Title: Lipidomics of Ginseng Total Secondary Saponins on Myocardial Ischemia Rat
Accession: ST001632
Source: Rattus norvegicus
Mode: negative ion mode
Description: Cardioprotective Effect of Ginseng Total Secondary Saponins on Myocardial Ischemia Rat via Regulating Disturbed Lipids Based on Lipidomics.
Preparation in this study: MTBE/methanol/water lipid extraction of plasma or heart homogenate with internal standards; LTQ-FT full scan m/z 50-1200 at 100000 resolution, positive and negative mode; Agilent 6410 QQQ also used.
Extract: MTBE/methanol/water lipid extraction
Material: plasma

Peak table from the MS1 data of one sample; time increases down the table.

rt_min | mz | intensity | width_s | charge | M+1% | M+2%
13.63 | 860.545 | 5.4e3 | 9 | 3 | 97 | -
13.63 | 860.510 | 4.9e3 | 8 | 3 | 121 | -
13.63 | 860.146 | 4.5e3 | 7 | 3 | 108 | -
13.63 | 859.166 | 4.4e3 | 8 | 3 | 229 | -
13.63 | 860.365 | 4.0e3 | 7 | 2 | 131 | -
13.63 | 860.976 | 3.0e3 | 9 | 3 | 142 | -
13.63 | 861.174 | 2.7e3 | 8 | 3 | 124 | -
13.65 | 706.619 | 7.8e3 | 5 | - | - | -
13.65 | 966.691 | 5.5e3 | 11 | - | - | -
13.65 | 882.706 | 5.5e3 | 5 | - | - | -
13.65 | 725.510 | 4.3e3 | 13 | - | - | -
13.67 | 1027.223 | 1.1e4 | 6 | 1 | 62 | -
13.67 | 873.680 | 8.4e3 | 4 | - | - | -
13.67 | 728.642 | 7.6e3 | 8 | - | - | -
13.67 | 986.642 | 5.3e3 | 5 | - | - | -
13.67 | 854.578 | 4.2e3 | 13 | - | - | -
13.67 | 895.702 | 3.7e3 | 6 | - | - | -
13.67 | 1028.202 | 2.3e3 | 9 | - | - | -
13.67 | 858.786 | 2.1e3 | 6 | - | - | -
13.68 | 512.627 | 1.2e4 | 5 | 2 | 80 | -
13.68 | 1064.266 | 1.1e4 | 5 | 1 | 74 | 68
13.68 | 771.640 | 1.0e4 | 5 | - | - | -
13.68 | 846.662 | 8.7e3 | 7 | - | - | -
13.68 | 1045.242 | 5.1e3 | 4 | - | - | -
13.68 | 1063.656 | 4.9e3 | 14 | - | - | -
13.68 | 1016.226 | 4.8e3 | 4 | - | - | -
13.68 | 907.622 | 4.0e3 | 6 | - | - | -
13.68 | 1027.306 | 2.0e3 | 4 | - | - | -
13.68 | 513.136 | 1.9e3 | 4 | - | - | -
13.68 | 1026.383 | 1.8e3 | 4 | - | - | -
13.68 | 1027.122 | 1.6e3 | 4 | - | - | -
13.70 | 1093.244 | 9.3e3 | 4 | 1 | 78 | 71
13.72 | 851.683 | 2.2e3 | 5 | - | - | -
13.72 | 1025.131 | 1.5e3 | 4 | - | - | -
13.74 | 695.640 | 3.2e3 | 4 | - | - | -
13.74 | 873.910 | 1.8e3 | 6 | - | - | -
13.74 | 925.709 | 1.5e3 | 8 | - | - | -
13.75 | 912.719 | 1.1e4 | 6 | 1 | 45 | -
13.75 | 984.744 | 9.1e3 | 6 | 1 | 65 | -
13.75 | 1010.760 | 5.8e3 | 5 | - | - | -
